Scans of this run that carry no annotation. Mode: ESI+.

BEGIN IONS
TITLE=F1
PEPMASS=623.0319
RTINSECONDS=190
623.0323 100
540.0025 76
477.9842 30
558.0131 26
393.9602 16
475.9882 14
455.9823 12
415.9643 12
413.9667 11
541.0067 10
331.9388 6
351.9487 5
289.9264 4
559.0164 4
END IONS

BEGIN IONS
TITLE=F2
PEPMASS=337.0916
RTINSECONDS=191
197.9473 100
215.9596 98
101.9047 47
179.9333 34
337.0911 25
119.9196 24
110.0288 18
137.9337 15
292.9695 13
155.9474 12
199.9435 9
116.9441 8
134.9588 7
275.9662 7
END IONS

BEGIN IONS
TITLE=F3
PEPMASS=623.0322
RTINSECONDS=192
623.0325 100
540.0035 76
477.9842 28
558.0152 25
475.9878 16
393.9603 14
455.9829 13
541.0056 10
415.9623 8
413.9699 8
331.9384 6
457.9743 4
353.9431 4
351.9456 4
END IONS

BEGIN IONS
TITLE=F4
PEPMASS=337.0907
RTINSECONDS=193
215.9596 100
197.9470 83
101.9053 52
179.9323 36
337.0914 16
119.9201 14
110.0270 13
137.9331 9
292.9678 9
84.0327 9
116.9433 8
257.9567 7
155.9462 7
199.9447 7
END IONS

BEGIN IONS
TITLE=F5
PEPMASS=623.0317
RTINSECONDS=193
623.0322 100
540.0030 69
558.0141 27
477.9843 25
475.9875 14
393.9605 12
455.9816 12
541.0065 11
413.9693 9
415.9625 7
351.9466 7
331.9389 6
457.9779 5
289.9271 3
END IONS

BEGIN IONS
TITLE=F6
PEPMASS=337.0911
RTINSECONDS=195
215.9586 100
197.9462 92
101.9049 42
179.9337 37
119.9181 22
337.0928 21
110.0280 21
137.9350 18
292.9673 16
155.9457 11
274.9567 10
98.9272 9
134.9581 7
257.9568 6
END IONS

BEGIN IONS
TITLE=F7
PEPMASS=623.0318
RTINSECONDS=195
623.0314 100
540.0024 75
477.9834 29
558.0150 29
475.9870 16
455.9794 13
393.9600 13
541.0049 11
415.9636 10
331.9395 9
413.9676 8
351.9451 5
457.9751 4
289.9247 4
END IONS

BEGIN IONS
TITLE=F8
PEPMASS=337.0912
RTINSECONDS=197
215.9601 100
197.9463 86
101.9045 46
179.9332 45
337.0898 25
110.0271 18
137.9328 14
119.9187 14
292.9690 10
98.9289 9
116.9436 8
216.9629 7
257.9570 6
181.9268 5
END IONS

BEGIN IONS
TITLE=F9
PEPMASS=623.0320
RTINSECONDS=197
623.0320 100
540.0029 81
477.9839 30
558.0127 27
475.9873 18
393.9609 14
455.9811 13
415.9634 11
413.9658 10
541.0076 8
331.9407 8
457.9786 5
289.9261 5
351.9456 5
END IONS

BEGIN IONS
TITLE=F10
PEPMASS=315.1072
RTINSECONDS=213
149.0244 100
104.9887 43
98.9299 27
116.9439 21
194.9716 18
176.9590 13
215.9612 10
197.9473 9
212.9857 9
134.9592 7
129.0640 5
274.9598 4
214.9949 4
152.9723 4
END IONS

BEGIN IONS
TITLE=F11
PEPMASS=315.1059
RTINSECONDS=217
149.0240 100
104.9892 53
98.9297 25
116.9440 23
194.9709 23
212.9849 17
176.9617 14
152.9744 11
150.0298 9
197.9483 8
134.9585 5
129.0629 5
215.9617 4
110.0276 4
END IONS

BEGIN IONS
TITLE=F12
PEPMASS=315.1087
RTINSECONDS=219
149.0247 100
98.9301 30
104.9885 27
194.9722 21
176.9546 13
212.9859 12
116.9437 10
150.0285 8
215.9594 7
197.9460 7
134.9577 6
196.9729 5
292.9667 5
129.0635 4
END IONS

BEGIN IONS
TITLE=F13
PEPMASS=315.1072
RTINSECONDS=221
149.0244 100
104.9881 32
194.9724 30
116.9444 17
98.9296 16
176.9588 12
134.9590 11
150.0290 10
212.9859 9
292.9675 7
215.9595 6
214.9962 4
166.9103 4
152.9709 4
END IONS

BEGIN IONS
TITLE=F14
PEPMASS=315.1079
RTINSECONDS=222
149.0243 100
104.9894 43
194.9726 26
150.0288 17
116.9446 16
212.9837 13
98.9289 12
176.9575 8
105.9951 7
215.9608 6
197.9475 6
129.0608 5
134.9608 5
176.9810 4
END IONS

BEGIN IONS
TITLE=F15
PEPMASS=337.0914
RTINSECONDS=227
215.9606 100
197.9458 77
337.0914 42
179.9335 30
101.9051 22
292.9698 18
155.9458 14
110.0256 13
137.9316 11
274.9542 10
119.9187 10
257.9588 9
217.9610 8
98.9289 8
END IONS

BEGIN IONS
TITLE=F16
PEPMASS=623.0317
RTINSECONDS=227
623.0329 100
540.0031 76
477.9837 29
558.0132 24
475.9858 16
455.9801 14
393.9606 13
541.0075 11
415.9646 11
413.9676 11
331.9401 7
351.9461 6
457.9816 5
329.9454 4
END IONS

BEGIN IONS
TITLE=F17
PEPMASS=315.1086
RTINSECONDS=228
149.0236 100
104.9891 47
194.9720 45
150.0263 32
212.9838 30
98.9287 26
176.9589 20
152.9709 15
292.9654 12
116.9446 12
197.9478 9
215.9577 8
179.9345 7
134.9568 6
END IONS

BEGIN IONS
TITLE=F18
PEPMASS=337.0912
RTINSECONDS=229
215.9591 100
197.9470 88
101.9047 62
179.9336 38
119.9202 28
337.0903 27
292.9703 26
98.9314 19
116.9421 18
155.9467 15
110.0280 12
200.9387 10
198.9477 9
137.9343 9
END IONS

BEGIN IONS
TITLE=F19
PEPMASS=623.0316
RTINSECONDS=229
623.0317 100
540.0032 71
477.9842 30
558.0157 25
475.9868 16
455.9811 13
393.9601 13
415.9639 10
541.0068 10
413.9685 8
331.9401 7
351.9491 7
290.9088 4
353.9435 4
END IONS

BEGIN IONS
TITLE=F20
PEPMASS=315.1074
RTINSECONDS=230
149.0246 100
104.9893 25
194.9719 16
98.9290 14
176.9572 10
212.9862 8
116.9431 8
150.0302 7
215.9601 6
134.9566 6
292.9669 5
152.9683 5
101.9037 3
197.9463 3
END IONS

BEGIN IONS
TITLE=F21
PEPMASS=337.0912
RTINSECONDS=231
215.9597 100
197.9464 82
101.9041 44
179.9333 39
337.0901 32
119.9193 23
217.9536 15
134.9594 13
137.9325 12
292.9657 12
98.9304 12
116.9451 10
199.9484 8
274.9564 8
END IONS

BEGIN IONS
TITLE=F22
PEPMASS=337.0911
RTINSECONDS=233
215.9581 100
197.9466 98
337.0888 57
179.9332 49
101.9038 48
292.9692 44
98.9288 30
137.9347 26
274.9559 21
244.1436 15
199.9429 14
119.9201 14
198.9496 11
116.9441 11
END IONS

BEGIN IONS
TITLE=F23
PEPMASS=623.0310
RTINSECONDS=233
623.0325 100
540.0035 77
558.0142 31
477.9846 28
475.9872 15
393.9583 13
455.9823 13
415.9643 11
541.0059 10
413.9681 8
331.9413 6
289.9269 5
351.9464 5
353.9424 5
END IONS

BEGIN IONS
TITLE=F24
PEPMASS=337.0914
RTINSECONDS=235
215.9596 100
197.9469 83
101.9060 34
337.0915 32
292.9677 23
179.9327 19
274.9589 18
98.9313 15
119.9195 14
137.9323 13
110.0284 12
155.9495 9
252.9519 8
182.9258 8
END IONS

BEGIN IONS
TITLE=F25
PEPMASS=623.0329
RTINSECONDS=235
623.0326 100
540.0037 74
477.9827 30
558.0146 26
475.9873 16
393.9598 14
455.9802 13
415.9631 11
413.9677 11
541.0061 10
331.9392 7
351.9457 6
457.9771 5
353.9419 4
END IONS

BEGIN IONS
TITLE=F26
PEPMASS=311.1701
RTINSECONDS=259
209.0910 100
153.0198 25
191.0777 19
210.0949 19
237.0908 18
111.0015 10
170.9235 10
149.0245 6
163.0786 5
188.9362 5
135.0081 5
181.0944 4
98.9296 4
181.0215 4
END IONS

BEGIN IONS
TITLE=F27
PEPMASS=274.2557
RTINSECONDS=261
274.2565 100
256.2398 18
98.9300 9
106.0419 8
88.0305 6
116.9435 5
152.9711 4
230.2232 4
102.0468 4
257.2480 4
134.9603 3
152.8950 3
80.8964 3
END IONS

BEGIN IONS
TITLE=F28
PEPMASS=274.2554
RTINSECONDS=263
274.2560 100
256.2433 22
106.0417 14
98.9307 9
88.0257 8
230.2255 6
102.0456 5
194.9718 5
152.9527 4
134.8810 4
74.8804 4
70.0141 4
116.9441 4
254.2263 4
END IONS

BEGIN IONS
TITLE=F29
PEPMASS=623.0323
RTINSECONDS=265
623.0317 100
540.0029 79
558.0150 30
477.9839 26
475.9876 18
393.9624 16
415.9626 13
455.9818 10
541.0058 10
413.9673 9
351.9479 7
331.9371 6
289.9240 5
457.9793 5
END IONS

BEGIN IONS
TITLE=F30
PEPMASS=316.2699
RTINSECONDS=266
149.0248 100
104.9877 35
95.0376 25
109.0574 17
98.9292 17
116.9448 14
133.0622 12
176.9562 11
151.1113 11
150.0250 10
268.0738 9
97.0535 9
194.9750 8
292.9675 7
END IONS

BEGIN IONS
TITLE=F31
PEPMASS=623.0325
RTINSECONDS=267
623.0330 100
540.0028 73
477.9835 29
558.0144 28
475.9865 15
393.9594 14
455.9803 12
413.9684 10
415.9637 9
541.0090 8
331.9391 6
351.9490 5
289.9249 4
457.9740 4
END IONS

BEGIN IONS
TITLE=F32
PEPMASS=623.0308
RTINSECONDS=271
623.0323 100
540.0029 79
477.9842 30
558.0145 27
475.9887 16
393.9608 15
455.9798 14
413.9666 9
415.9640 8
331.9406 8
541.0053 7
351.9464 6
289.9268 5
333.9343 4
END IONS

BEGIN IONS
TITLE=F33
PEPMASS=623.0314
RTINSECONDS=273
623.0311 100
540.0031 81
477.9836 27
558.0128 22
393.9615 15
455.9817 11
475.9879 11
415.9643 11
413.9673 7
541.0060 6
289.9250 5
331.9391 5
457.9751 5
351.9500 4
END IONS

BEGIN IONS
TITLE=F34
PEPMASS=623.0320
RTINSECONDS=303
623.0330 100
540.0035 73
477.9833 29
558.0166 24
475.9883 17
455.9804 13
393.9596 13
413.9712 11
415.9626 7
353.9434 7
289.9245 6
457.9772 6
541.0054 5
351.9512 5
END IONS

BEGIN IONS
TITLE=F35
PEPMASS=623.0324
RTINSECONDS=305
623.0328 100
540.0027 88
477.9844 32
558.0143 27
475.9885 17
415.9638 13
393.9613 13
455.9811 12
413.9691 9
541.0093 7
289.9246 7
331.9408 6
351.9479 6
353.9428 5
END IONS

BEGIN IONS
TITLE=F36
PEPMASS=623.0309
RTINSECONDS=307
623.0309 100
540.0029 77
477.9839 24
558.0140 23
393.9584 17
475.9865 15
415.9648 12
455.9796 11
413.9690 11
331.9389 7
541.0071 7
287.9287 5
457.9750 5
559.0239 4
END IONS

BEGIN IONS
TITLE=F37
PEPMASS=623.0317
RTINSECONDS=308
623.0312 100
540.0025 75
477.9839 30
558.0145 28
475.9900 13
393.9601 13
415.9624 13
455.9811 12
541.0083 11
413.9664 9
351.9475 6
331.9388 5
289.9256 5
329.9431 4
END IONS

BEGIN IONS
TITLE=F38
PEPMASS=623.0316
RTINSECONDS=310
623.0328 100
540.0043 71
477.9849 27
558.0140 26
475.9849 13
455.9778 11
413.9684 10
393.9579 10
415.9644 9
541.0082 6
351.9459 6
331.9401 6
457.9793 4
353.9432 4
END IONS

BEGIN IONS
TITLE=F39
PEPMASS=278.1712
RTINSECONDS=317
148.9881 100
116.9434 15
98.9294 14
194.9681 8
176.9585 7
212.9886 7
149.9895 6
205.0768 6
152.9723 6
117.0232 6
218.0820 5
235.1477 5
278.1723 5
END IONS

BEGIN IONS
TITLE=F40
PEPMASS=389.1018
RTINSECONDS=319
225.0189 100
223.0394 51
299.0461 42
226.0172 18
227.0114 13
207.0054 10
167.0234 10
301.0453 9
300.0465 8
224.0364 7
281.0356 7
284.9917 7
148.9906 6
208.0077 3
END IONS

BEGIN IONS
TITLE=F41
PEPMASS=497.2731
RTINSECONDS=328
497.2751 100
441.2076 33
186.9648 10
442.2122 9
128.9152 6
443.2220 5
337.0889 5
END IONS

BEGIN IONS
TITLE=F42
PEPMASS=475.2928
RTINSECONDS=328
307.0911 100
251.0248 95
363.1592 90
364.1654 27
308.0984 19
252.0273 12
419.2321 9
337.0984 6
80.8964 6
186.9642 5
365.1684 5
222.9402 5
473.3259 5
228.9578 4
END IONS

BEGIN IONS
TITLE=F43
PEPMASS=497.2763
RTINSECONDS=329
497.2756 100
441.2079 31
442.2151 9
104.9479 8
186.9668 8
107.9239 5
END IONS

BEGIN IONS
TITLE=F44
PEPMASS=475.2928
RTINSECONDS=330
307.0947 100
251.0268 96
363.1606 95
364.1651 26
252.0284 17
308.0969 12
419.2286 7
104.9484 5
473.3300 4
420.2249 4
147.0802 3
269.0340 3
128.9131 3
309.1040 3
END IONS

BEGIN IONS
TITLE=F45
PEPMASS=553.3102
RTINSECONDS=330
363.1598 100
307.0940 46
419.2262 39
364.1653 30
251.0264 19
420.2291 8
304.9545 8
476.2968 7
308.0974 6
365.1606 6
222.9462 6
228.9614 6
550.6217 5
252.0228 5
END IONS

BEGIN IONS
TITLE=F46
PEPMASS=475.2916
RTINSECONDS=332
307.0936 100
251.0247 96
363.1599 96
364.1650 30
308.0975 20
252.0300 15
473.3396 10
419.2257 7
128.9136 4
420.2307 4
228.9601 3
269.0401 3
381.1717 2
472.2324 2
END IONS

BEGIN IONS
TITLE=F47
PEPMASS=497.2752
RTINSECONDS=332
497.2736 100
441.2066 24
442.2120 10
186.9673 5
128.9145 3
385.1501 3
104.9476 3
495.2359 3
494.2621 3
END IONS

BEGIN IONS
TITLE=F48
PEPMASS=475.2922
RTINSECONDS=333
363.1607 100
307.0925 95
251.0256 87
473.3405 21
364.1657 18
308.0970 18
252.0298 8
419.2256 5
228.9585 4
420.2339 3
147.0798 3
475.2940 2
365.1646 2
174.9980 2
END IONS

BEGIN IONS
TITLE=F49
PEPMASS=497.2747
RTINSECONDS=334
497.2758 100
441.2104 23
442.2108 8
337.0910 4
385.1493 3
186.9662 3
128.9164 2
332.0176 2
235.0267 2
END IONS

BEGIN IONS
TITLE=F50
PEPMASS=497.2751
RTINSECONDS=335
497.2758 100
441.2112 27
442.2160 5
186.9633 3
385.1378 3
104.9474 2
459.2133 1
END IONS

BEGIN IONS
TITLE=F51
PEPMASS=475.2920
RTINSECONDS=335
307.0933 100
363.1607 89
251.0252 88
364.1640 21
308.0970 17
252.0291 12
419.2265 8
309.1007 3
365.1690 3
473.3381 2
420.2267 2
174.9841 2
381.1685 2
325.1018 1
END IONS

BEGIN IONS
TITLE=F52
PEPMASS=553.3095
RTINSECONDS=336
363.1597 100
307.0932 48
419.2251 27
364.1653 25
251.0252 21
308.0975 9
475.2925 7
420.2304 6
365.1626 4
252.0311 4
476.3007 4
228.9625 4
104.9456 2
381.1673 2
END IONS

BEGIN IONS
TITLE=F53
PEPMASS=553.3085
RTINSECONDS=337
363.1601 100
307.0932 52
419.2272 29
364.1634 26
251.0260 21
308.0946 9
420.2298 6
475.2913 6
550.6232 4
228.9641 3
365.1633 3
325.1098 3
252.0280 3
78.9700 2
END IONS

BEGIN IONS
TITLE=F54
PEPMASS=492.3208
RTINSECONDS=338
363.1600 100
307.0933 54
251.0260 39
419.2236 27
441.2144 21
364.1586 19
308.0975 17
186.9655 12
420.2308 7
80.8973 7
162.0184 5
244.9313 5
475.2851 4
365.1674 4
END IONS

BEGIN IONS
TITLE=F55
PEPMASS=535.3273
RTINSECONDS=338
497.2748 100
363.1619 72
307.0955 41
419.2245 24
251.0265 17
498.2787 15
441.2094 11
228.9605 10
364.1657 10
442.2125 4
282.2629 4
308.0939 4
475.2896 4
420.2270 3
END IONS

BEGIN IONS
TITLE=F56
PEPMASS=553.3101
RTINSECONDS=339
363.1596 100
307.0936 66
364.1619 33
419.2277 31
251.0246 16
228.9580 13
308.0981 10
420.2336 9
475.2903 8
550.6216 7
292.9517 4
104.9464 4
551.6500 3
222.9452 3
END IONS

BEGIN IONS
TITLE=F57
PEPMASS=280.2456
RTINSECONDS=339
97.0556 100
114.0488 69
81.0169 68
111.0383 58
95.0391 58
121.0653 55
91.0043 55
163.1132 51
119.0471 49
125.0614 48
105.0246 47
END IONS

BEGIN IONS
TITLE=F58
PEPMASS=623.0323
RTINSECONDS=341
623.0328 100
540.0025 77
477.9839 31
558.0146 28
393.9614 20
455.9810 14
475.9886 13
415.9671 10
541.0085 10
331.9409 9
413.9676 9
228.9616 6
351.9480 6
395.9562 4
END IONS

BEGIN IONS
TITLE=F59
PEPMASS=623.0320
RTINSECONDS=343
623.0317 100
540.0035 84
558.0140 31
477.9839 27
393.9624 18
455.9824 16
475.9879 15
413.9684 12
541.0046 11
415.9664 10
331.9363 7
457.9789 7
228.9599 6
333.9370 5
END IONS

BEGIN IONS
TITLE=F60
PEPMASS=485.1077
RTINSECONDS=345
485.1076 100
301.0434 4
225.0323 4
184.8570 3
186.9633 2
399.1970 2
104.9466 2
228.9871 2
227.0143 2
END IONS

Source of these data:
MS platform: impact HD
Run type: blank
Title: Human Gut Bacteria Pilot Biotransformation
